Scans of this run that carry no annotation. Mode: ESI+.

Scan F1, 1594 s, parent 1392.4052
strong (over 20%) | 549.4963 / 658.8651 / 789.0129 / 825.8605 / 1030.3379 / 1373.1652
weak (up to 20%) | 1174.3270 / 1278.4695

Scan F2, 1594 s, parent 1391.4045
strong (over 20%) | 1313.3684 / 1328.3246 / 1331.1864 / 1335.3174 / 1374.1997
weak (up to 20%) | 587.1543 / 1149.0900 / 1260.0007 / 1287.5317 / 1291.5284 / 1316.7778 / 1341.1208 / 1350.7028 / 1352.7842

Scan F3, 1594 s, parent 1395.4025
strong (over 20%) | 819.7628 / 821.4567 / 946.7175 / 1329.1384 / 1335.3058 / 1349.4966 / 1357.6249 / 1376.7335 / 1377.6385

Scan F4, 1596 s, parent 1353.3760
strong (over 20%) | 503.1860 / 504.2304 / 742.5385

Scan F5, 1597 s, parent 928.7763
strong (over 20%) | 643.5274 / 644.7438 / 645.5564 / 646.6609 / 664.6641 / 910.7647 / 911.8571
weak (up to 20%) | 616.5580 / 617.8932 / 618.5895 / 627.6905 / 671.6244 / 672.7539 / 868.8163

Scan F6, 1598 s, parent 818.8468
strong (over 20%) | 268.3184 / 551.5625 / 552.1839 / 605.6565
weak (up to 20%) | 550.9610

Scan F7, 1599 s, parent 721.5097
strong (over 20%) | 184.0052 / 364.3762 / 597.5377 / 636.4742 / 660.6578 / 661.6965 / 663.3411 / 702.6889 / 703.6885 / 704.6003
weak (up to 20%) | 185.0489 / 595.6041 / 639.3210 / 645.8555

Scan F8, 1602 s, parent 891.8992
strong (over 20%) | 341.3540 / 605.6008
weak (up to 20%) | 268.3011 / 338.3070 / 891.9018

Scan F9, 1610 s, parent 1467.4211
strong (over 20%) | 720.5527 / 847.5219 / 876.7900 / 1109.4248 / 1204.0823 / 1323.0858 / 1408.8575
weak (up to 20%) | 875.6990

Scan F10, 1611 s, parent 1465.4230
strong (over 20%) | 567.4209 / 839.7455 / 863.4968 / 876.6179 / 1141.8368 / 1155.9324 / 1223.5396 / 1307.4377 / 1404.8218 / 1405.9980 / 1415.3755 / 1447.4127 / 1448.1119 / 1449.4556

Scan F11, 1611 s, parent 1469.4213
strong (over 20%) | 605.7144 / 866.6077 / 875.5846 / 876.5544 / 877.6350 / 884.7599 / 977.2549 / 1214.8575 / 1425.2635
weak (up to 20%) | 1191.9861

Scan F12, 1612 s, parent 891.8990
strong (over 20%) | 341.3545 / 605.6016
weak (up to 20%) | 268.3016 / 338.3076 / 891.9023

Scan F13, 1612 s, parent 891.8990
strong (over 20%) | 341.6760 / 605.7426 / 606.3727

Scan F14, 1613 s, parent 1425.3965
strong (over 20%) | 431.5161 / 575.6659 / 602.6003 / 848.9406 / 850.7661 / 851.5988 / 857.7739 / 877.3571 / 1366.0573 / 1367.1348 / 1372.1143 / 1374.5371 / 1408.1635 / 1409.1841

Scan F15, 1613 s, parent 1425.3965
strong (over 20%) | 575.7367 / 848.6127 / 849.4474 / 850.5216 / 1366.1602 / 1407.2832 / 1407.9663
weak (up to 20%) | 571.6329 / 576.6590 / 822.4507 / 832.5332 / 1143.4380 / 1370.2511 / 1408.6150

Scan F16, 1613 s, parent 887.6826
strong (over 20%) | 886.6799 / 887.6924
weak (up to 20%) | 886.3718 / 886.4664 / 886.5395 / 887.5395 / 887.8708

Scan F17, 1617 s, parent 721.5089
strong (over 20%) | 184.0916 / 366.4255 / 382.4250 / 636.2219 / 661.5987 / 702.8423 / 703.7599
weak (up to 20%) | 352.3048 / 397.3345 / 410.7725 / 639.6357 / 663.5613 / 685.8041 / 704.5825

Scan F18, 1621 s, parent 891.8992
strong (over 20%) | 605.6894 / 606.3054
weak (up to 20%) | 268.2996

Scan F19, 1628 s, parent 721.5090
strong (over 20%) | 183.9563 / 364.3766 / 397.3576 / 580.8228 / 601.6042 / 638.3411 / 661.7394 / 663.3438 / 702.6616 / 703.6921
weak (up to 20%) | 365.3270 / 366.4406 / 540.6656 / 660.8281

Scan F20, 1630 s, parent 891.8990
strong (over 20%) | 341.3541 / 605.6009
weak (up to 20%) | 268.3012 / 338.3072 / 891.9006

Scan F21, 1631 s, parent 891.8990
strong (over 20%) | 341.7080 / 605.7607 / 606.3829

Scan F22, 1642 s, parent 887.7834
strong (over 20%) | 184.0743 / 263.2626 / 324.0304 / 337.3208 / 341.3518 / 827.7056
weak (up to 20%) | 132.9758 / 255.7265 / 291.8473 / 463.2157 / 488.2132 / 587.3287 / 703.1323 / 717.5103

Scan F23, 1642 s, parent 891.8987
strong (over 20%) | 341.3541 / 605.6010
weak (up to 20%) | 268.3011 / 338.3072 / 891.8996

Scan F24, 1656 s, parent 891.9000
strong (over 20%) | 341.3542 / 605.6010
weak (up to 20%) | 268.3013 / 338.3071 / 891.9006

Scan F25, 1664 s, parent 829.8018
strong (over 20%) | 523.4744 / 570.5498
weak (up to 20%) | 95.0859 / 97.1018 / 109.1016 / 121.1017 / 123.1173 / 135.1175 / 225.2223 / 254.2872 / 272.2977 / 299.2593

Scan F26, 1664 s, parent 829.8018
strong (over 20%) | 523.5533 / 570.6976 / 571.3030
weak (up to 20%) | 569.8455 / 812.7304

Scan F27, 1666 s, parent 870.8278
strong (over 20%) | 597.5910 / 771.1471 / 852.8994
weak (up to 20%) | 296.3698 / 330.2516 / 369.0979 / 513.9185 / 587.8411 / 600.6542 / 605.7775 / 755.4819 / 782.9105 / 811.6399 / 812.6226

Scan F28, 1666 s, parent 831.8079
strong (over 20%) | 524.4780 / 525.4809 / 570.5499 / 571.5533 / 572.5565
weak (up to 20%) | 95.0858 / 97.1017 / 109.1017 / 123.1168 / 225.2221 / 226.2256 / 272.2980 / 273.3016 / 523.4733

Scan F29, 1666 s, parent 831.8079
strong (over 20%) | 524.5466 / 570.6506 / 571.6162 / 572.5991
weak (up to 20%) | 523.4958 / 525.5222 / 549.5759 / 573.5357 / 575.5381 / 603.5543 / 813.8228 / 814.8935

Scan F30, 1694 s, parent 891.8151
strong (over 20%) | 341.3538 / 605.6000
weak (up to 20%) | 268.3011 / 338.3064

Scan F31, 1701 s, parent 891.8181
strong (over 20%) | 341.3541 / 592.5406 / 605.6008
weak (up to 20%) | 95.0860 / 97.1016 / 109.1015 / 135.1173 / 265.2539 / 266.2569 / 268.3014 / 338.3069 / 591.5373 / 603.5364 / 604.5402

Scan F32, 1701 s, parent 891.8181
strong (over 20%) | 341.3979 / 591.6309 / 592.5846 / 603.6076 / 604.6091 / 605.6684
weak (up to 20%) | 564.5366 / 576.6031 / 577.5665 / 578.6345 / 590.9072 / 618.6308 / 620.5997 / 874.7781

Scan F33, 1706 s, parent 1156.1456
strong (over 20%) | 338.3071 / 605.6013 / 606.6043
weak (up to 20%) | 268.3013 / 269.3047 / 339.3103 / 607.6074

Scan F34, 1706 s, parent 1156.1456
strong (over 20%) | 605.7654 / 606.4163
weak (up to 20%) | 338.3920 / 587.7399 / 1138.1732

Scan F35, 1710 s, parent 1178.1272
strong (over 20%) | 841.0641 / 1160.2041 / 1161.3159

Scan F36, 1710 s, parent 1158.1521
strong (over 20%) | 605.7859 / 606.5519 / 607.3018
weak (up to 20%) | 268.3023 / 338.3502 / 339.3510 / 1139.2513 / 1140.2249

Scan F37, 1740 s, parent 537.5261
strong (over 20%) | 263.2921 / 281.2618 / 297.3660
weak (up to 20%) | 99.0780 / 137.0828 / 169.1841 / 239.2819 / 257.2794 / 269.2594 / 282.3328 / 299.3349 / 504.1330 / 519.5911 / 520.4228

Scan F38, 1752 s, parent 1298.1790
strong (over 20%) | 198.2301 / 241.9973 / 448.8931 / 478.3159 / 490.8886 / 506.3459 / 525.9128 / 679.7274 / 717.4973 / 819.3638 / 1089.0476 / 1092.8766 / 1267.9012 / 1279.9954

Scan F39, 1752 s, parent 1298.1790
strong (over 20%) | 964.0447 / 1166.3752 / 1238.2458 / 1249.3470 / 1268.1459 / 1269.0840 / 1279.1643 / 1279.9673 / 1281.0332 / 1282.2120 / 1283.2805
weak (up to 20%) | 1044.9222 / 1045.8844 / 1163.7638

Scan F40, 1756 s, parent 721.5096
strong (over 20%) | 184.1462 / 353.4360 / 364.4092 / 397.3231 / 493.4201 / 581.4425 / 589.4693 / 605.3812 / 622.9505 / 636.7213 / 661.4584 / 663.5463 / 702.8037 / 703.7686

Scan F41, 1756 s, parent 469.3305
strong (over 20%) | 329.3083
weak (up to 20%) | 171.0664 / 237.2112 / 283.2378 / 326.3929 / 387.2531 / 408.3793 / 409.3515 / 411.4342 / 450.7043 / 451.4545 / 452.5465

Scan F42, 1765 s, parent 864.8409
strong (over 20%) | 565.5523 / 577.5809 / 578.6967 / 591.7056 / 597.6967 / 782.6617 / 864.8334
weak (up to 20%) | 579.7100 / 605.7008 / 612.1384 / 651.7648 / 804.7087 / 806.6851 / 846.4011

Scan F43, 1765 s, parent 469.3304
strong (over 20%) | 329.2355
weak (up to 20%) | 335.4121 / 338.7089 / 343.2460 / 369.6908 / 384.4406 / 387.2616 / 411.2584 / 433.4534 / 451.5178 / 452.4254

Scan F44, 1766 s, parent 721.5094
strong (over 20%) | 184.1162 / 397.4153 / 563.5068 / 593.3477 / 635.9305 / 636.5828 / 638.7490 / 661.6551 / 663.6581 / 702.8850 / 703.9893
weak (up to 20%) | 653.2622 / 660.7499 / 676.8380

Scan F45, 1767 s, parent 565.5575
strong (over 20%) | 127.1099 / 141.0059 / 155.1305 / 169.1599 / 239.2541 / 253.3094 / 281.2841 / 291.3265 / 299.3127 / 309.3325 / 325.4054 / 547.4846
weak (up to 20%) | 197.0999 / 483.2475

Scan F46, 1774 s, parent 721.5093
strong (over 20%) | 184.0581 / 397.3007 / 464.4277 / 533.6292 / 581.4022 / 636.3659 / 639.4019 / 660.7903 / 661.6864 / 663.5132 / 685.6736 / 702.9672 / 703.7933 / 704.6768

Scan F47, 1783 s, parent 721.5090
strong (over 20%) | 184.0660 / 397.3782 / 571.2928 / 581.7579 / 597.3982 / 638.9719 / 639.6453 / 661.5325 / 663.4537 / 702.6365 / 703.6965
weak (up to 20%) | 357.1567 / 413.1678 / 636.4264

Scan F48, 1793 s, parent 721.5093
strong (over 20%) | 184.0213 / 397.2443 / 579.3760 / 597.6314 / 636.2354 / 638.9049 / 646.0482 / 653.1457 / 660.8758 / 661.6469 / 663.5129 / 677.5686 / 702.6025 / 703.6055

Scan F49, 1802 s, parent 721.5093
strong (over 20%) | 184.1024 / 366.7044 / 397.3958 / 597.5869 / 607.5060 / 636.2908 / 639.4993 / 653.3427 / 661.5735 / 663.4445 / 702.8524 / 703.7510
weak (up to 20%) | 581.3763 / 615.5317

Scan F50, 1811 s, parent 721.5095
strong (over 20%) | 184.0053 / 397.3078 / 639.2573 / 661.5697 / 663.4957 / 703.7482
weak (up to 20%) | 443.1343 / 580.9429 / 595.3522 / 597.6179 / 636.6310 / 659.7351 / 674.1859 / 702.4011

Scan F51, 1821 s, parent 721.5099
strong (over 20%) | 184.0187 / 397.3046 / 581.0647 / 595.1650 / 636.4213 / 638.8020 / 639.4216 / 653.1085 / 661.4333 / 663.4436 / 702.6381 / 703.4998
weak (up to 20%) | 583.9042 / 637.1288

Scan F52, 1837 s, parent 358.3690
strong (over 20%) | 340.4094
weak (up to 20%) | 106.1330 / 225.2243 / 232.2157 / 247.1626 / 248.0378 / 272.3212 / 273.1480 / 281.1621 / 300.2222 / 322.2568

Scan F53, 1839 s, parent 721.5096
strong (over 20%) | 184.0932 / 397.3329 / 563.5492 / 581.2546 / 597.4693 / 636.3493 / 637.7618 / 639.2470 / 653.3911 / 661.6355 / 663.3899 / 676.9792 / 702.6363 / 703.6696

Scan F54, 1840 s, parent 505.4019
strong (over 20%) | 253.1832 / 423.1034 / 433.2529 / 436.9462 / 445.3087 / 446.2825 / 447.2784 / 461.3977 / 487.4948 / 488.3261 / 495.9069 / 497.0348
weak (up to 20%) | 389.1064 / 443.9689

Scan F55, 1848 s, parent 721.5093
strong (over 20%) | 184.0580 / 577.2504 / 581.1460 / 597.6779 / 605.3915 / 636.2796 / 638.9471 / 652.9775 / 660.5668 / 661.5280 / 663.4840 / 703.6406 / 704.6760 / 712.1376

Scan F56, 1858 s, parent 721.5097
strong (over 20%) | 184.1209 / 397.2516 / 464.7946 / 581.1153 / 595.3530 / 603.5159 / 635.9841 / 639.3104 / 652.2047 / 653.3002 / 661.3604 / 663.5561 / 676.6747 / 703.6254

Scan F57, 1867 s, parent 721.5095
strong (over 20%) | 184.0476 / 397.4539 / 557.0732 / 571.2510 / 579.4893 / 581.5109 / 605.1999 / 637.7626 / 639.4333 / 653.2593 / 661.5053 / 663.4210 / 702.5087 / 703.6168

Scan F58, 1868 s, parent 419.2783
strong (over 20%) | 254.9673 / 269.0105 / 337.1215 / 351.0037
weak (up to 20%) | 127.1108 / 275.1833 / 292.9703 / 301.0765 / 336.3957 / 359.2001 / 361.2885 / 400.4904 / 401.3459 / 402.2062

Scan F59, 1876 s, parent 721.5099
strong (over 20%) | 184.0133 / 366.4200 / 397.3723 / 541.5517 / 557.4033 / 581.1886 / 597.6375 / 636.3673 / 639.2720 / 653.2328 / 661.3618 / 663.4392 / 702.7175 / 703.9109

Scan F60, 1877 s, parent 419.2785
strong (over 20%) | 254.9826 / 268.9748
weak (up to 20%) | 85.1096 / 149.0707 / 274.9859 / 293.2573 / 301.3297 / 337.1870 / 347.1707 / 351.0553 / 359.2153 / 363.0121 / 400.4369 / 401.4631

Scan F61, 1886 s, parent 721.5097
strong (over 20%) | 184.1310 / 364.2972 / 397.3867 / 409.3400 / 557.5555 / 578.1324 / 581.3876 / 636.3576 / 639.2650 / 653.3352 / 660.4087 / 663.3879 / 703.6887 / 704.6337

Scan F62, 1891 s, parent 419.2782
strong (over 20%) | 254.9503 / 268.9484
weak (up to 20%) | 127.1698 / 149.0433 / 187.0456 / 275.1188 / 293.2009 / 337.1543 / 351.2663 / 359.3344 / 361.2269 / 363.3685 / 377.2641 / 401.1271

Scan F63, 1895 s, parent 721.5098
strong (over 20%) | 183.9223 / 397.4698 / 443.3497 / 557.2303 / 581.2299 / 605.2867 / 639.2285 / 653.1703 / 654.1361 / 663.4331 / 676.5948 / 702.7896 / 703.5504 / 704.7082

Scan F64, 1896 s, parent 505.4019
strong (over 20%) | 360.9582 / 365.0544 / 420.1582 / 423.1006 / 431.4915 / 437.2780 / 445.2732 / 447.3316 / 459.6885 / 462.4077 / 486.4801 / 487.5136 / 488.4230 / 496.7456

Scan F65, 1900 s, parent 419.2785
strong (over 20%) | 254.9928 / 268.9872
weak (up to 20%) | 149.1221 / 186.9688 / 267.7151 / 275.3200 / 283.0818 / 336.3689 / 337.1165 / 345.3304 / 351.0003 / 359.3125 / 361.3062 / 401.4615

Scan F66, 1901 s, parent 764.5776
strong (over 20%) | 663.5034 / 682.3282 / 696.2010 / 704.5865 / 705.6914 / 706.5059 / 745.7092 / 746.6854 / 747.8743
weak (up to 20%) | 497.7969 / 620.2755 / 629.0917 / 679.2069 / 683.1580

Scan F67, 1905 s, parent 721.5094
strong (over 20%) | 184.1215 / 364.1684 / 540.4429 / 581.1927 / 595.3667 / 636.3716 / 639.3777 / 653.0020 / 661.5603 / 663.5372 / 702.7018 / 703.6302
weak (up to 20%) | 553.3287 / 662.8674

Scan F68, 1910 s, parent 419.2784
strong (over 20%) | 254.9840 / 268.9868
weak (up to 20%) | 127.1086 / 149.0004 / 253.7336 / 275.2765 / 293.1058 / 301.3130 / 336.3693 / 337.1491 / 351.1331 / 361.4323 / 401.4342 / 402.3430

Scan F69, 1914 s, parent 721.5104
strong (over 20%) | 184.0576 / 364.4399 / 366.6962 / 397.3225 / 443.5383 / 557.3301 / 623.6274 / 636.4489 / 639.2858 / 640.0635 / 661.5934 / 663.5494 / 703.0320 / 703.8578

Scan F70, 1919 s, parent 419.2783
strong (over 20%) | 254.9414 / 268.9785 / 336.8874
weak (up to 20%) | 127.1491 / 268.1095 / 275.1147 / 279.0753 / 293.3071 / 351.0616 / 357.2998 / 359.3020 / 361.2982 / 373.2762 / 401.3636

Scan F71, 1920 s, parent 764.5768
strong (over 20%) | 696.2273 / 746.6619 / 764.5822
weak (up to 20%) | 465.0587 / 614.7217 / 638.4923 / 663.3150 / 681.9390 / 682.8356 / 703.6060 / 704.2900 / 705.0447 / 706.5687 / 745.6187

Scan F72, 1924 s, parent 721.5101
strong (over 20%) | 184.0928 / 397.2615 / 463.4478 / 580.2390 / 581.3755 / 639.2901 / 653.3134 / 661.6344 / 663.5457 / 703.1389 / 703.7631 / 704.6834
weak (up to 20%) | 443.3191 / 577.2791

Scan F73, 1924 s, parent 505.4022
strong (over 20%) | 355.1294 / 387.2800 / 423.1886 / 437.1495 / 445.2984 / 447.2292 / 488.5347
weak (up to 20%) | 375.4567 / 424.1168 / 431.4250 / 438.0405 / 447.9572 / 449.2223 / 473.4022

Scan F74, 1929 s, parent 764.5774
strong (over 20%) | 663.5663 / 679.2880 / 682.4438 / 697.1757 / 745.7905 / 746.6771
weak (up to 20%) | 446.3663 / 614.6962 / 620.4865 / 640.1326 / 665.7003 / 683.5308 / 696.1490 / 706.6426

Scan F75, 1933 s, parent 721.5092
strong (over 20%) | 184.0990 / 397.2501 / 492.4570 / 581.4323 / 636.3887 / 639.3961 / 653.2159 / 661.4647 / 662.7296 / 663.4686 / 685.6663 / 702.6017 / 703.6791 / 704.5569

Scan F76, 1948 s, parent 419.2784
strong (over 20%) | 254.9708 / 269.0121
weak (up to 20%) | 127.1260 / 149.1034 / 271.2803 / 275.3338 / 293.6967 / 301.2865 / 337.2483 / 351.0337 / 359.2927 / 361.2462 / 400.4694 / 401.3354

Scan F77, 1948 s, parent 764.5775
strong (over 20%) | 682.3481 / 745.6628 / 746.6172
weak (up to 20%) | 403.3288 / 465.0403 / 614.9545 / 624.5937 / 628.0690 / 696.2209 / 697.0468 / 704.1842 / 705.2769 / 706.4577 / 756.5095

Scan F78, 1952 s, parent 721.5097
strong (over 20%) | 338.3435 / 397.3291 / 453.3629 / 570.9431 / 581.0891 / 581.9725 / 639.0959 / 639.9248 / 653.1658 / 661.5040 / 663.4493 / 702.8519 / 703.7496
weak (up to 20%) | 604.9691

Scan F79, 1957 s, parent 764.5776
strong (over 20%) | 663.6893 / 682.2456 / 704.5824 / 745.7861 / 746.7008
weak (up to 20%) | 496.5445 / 497.6750 / 623.5981 / 649.4200 / 676.9620 / 679.6381 / 680.9404 / 705.4866 / 729.8505

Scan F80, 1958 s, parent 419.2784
strong (over 20%) | 254.9893 / 268.9913
weak (up to 20%) | 127.1353 / 149.0209 / 275.1792 / 279.2236 / 293.2592 / 301.2393 / 337.2044 / 351.1585 / 359.3689 / 375.2974 / 400.7755 / 401.4135

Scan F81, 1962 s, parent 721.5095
strong (over 20%) | 184.0666 / 366.3605 / 397.2011 / 469.2501 / 576.4819 / 581.4949 / 595.2672 / 638.8967 / 639.5432 / 652.6614 / 661.5938 / 663.3540 / 702.9987 / 703.7640

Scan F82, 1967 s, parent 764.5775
strong (over 20%) | 706.1665 / 745.5933 / 746.6340
weak (up to 20%) | 485.4254 / 502.6803 / 553.5950 / 614.8835 / 663.5720 / 682.2715 / 696.0706 / 696.7568 / 704.6144 / 726.7557 / 747.5813

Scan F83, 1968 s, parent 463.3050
strong (over 20%) | 179.0446 / 380.4044 / 381.1825 / 394.9400 / 403.1161 / 405.3176 / 445.4138
weak (up to 20%) | 137.9878 / 312.9977 / 336.9640 / 346.2761 / 396.0313 / 419.0822 / 446.3863

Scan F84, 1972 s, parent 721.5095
strong (over 20%) | 184.1098 / 437.2596 / 557.2845 / 571.0226 / 580.8540 / 581.4743 / 597.5717 / 639.0864 / 653.0929 / 661.4445 / 662.7959 / 663.5659 / 703.3578
weak (up to 20%) | 323.2744

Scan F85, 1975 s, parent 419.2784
strong (over 20%) | 254.9729 / 269.0294 / 337.0659
weak (up to 20%) | 85.1056 / 149.1055 / 186.9619 / 275.0803 / 278.8300 / 293.2574 / 334.2247 / 351.0442 / 359.2853 / 361.2929 / 401.4324

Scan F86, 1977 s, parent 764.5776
strong (over 20%) | 663.4953 / 682.3428 / 695.9250 / 704.8400 / 706.5180 / 745.6086 / 746.6106
weak (up to 20%) | 615.0482 / 623.4757 / 625.0579 / 678.0038 / 683.1306 / 696.9514 / 705.5933

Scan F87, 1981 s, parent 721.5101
strong (over 20%) | 397.4060 / 571.0652 / 571.8700 / 581.4393 / 597.5456 / 636.3988 / 639.0342 / 639.7664 / 653.2209 / 661.3614 / 663.4114 / 702.6924 / 703.5750 / 704.5114

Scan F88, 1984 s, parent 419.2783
strong (over 20%) | 254.9456 / 268.9766
weak (up to 20%) | 127.1702 / 149.0512 / 173.0285 / 275.0783 / 293.1864 / 301.2164 / 306.9227 / 336.8967 / 351.0833 / 359.3448 / 400.3989 / 402.3547

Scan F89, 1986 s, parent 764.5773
strong (over 20%) | 614.9456 / 663.5007 / 682.2105 / 696.3701 / 705.6558 / 706.4703 / 745.8508 / 746.6486 / 747.6750
weak (up to 20%) | 198.0277 / 600.4471 / 629.3031 / 703.7654 / 733.8021

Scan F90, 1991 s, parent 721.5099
strong (over 20%) | 184.0223 / 571.2482 / 581.0342 / 597.5422 / 636.6217 / 638.1779 / 639.3204 / 647.0811 / 652.9577 / 663.3637 / 702.7823
weak (up to 20%) | 397.3188 / 577.8589 / 661.6582

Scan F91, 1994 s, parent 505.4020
strong (over 20%) | 329.3470 / 354.9957 / 385.4006 / 420.3627 / 423.0998 / 437.2382 / 445.0435 / 447.2300 / 461.2237 / 487.4865 / 488.4967
weak (up to 20%) | 379.4527 / 424.0024 / 462.3459

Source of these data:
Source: Homo sapiens
Acquired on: LTQ Orbitrap Velos
This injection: time: 48 h; material: cells; treatment: viral protein NSP13 plasmid; strain: HEK293T
Project: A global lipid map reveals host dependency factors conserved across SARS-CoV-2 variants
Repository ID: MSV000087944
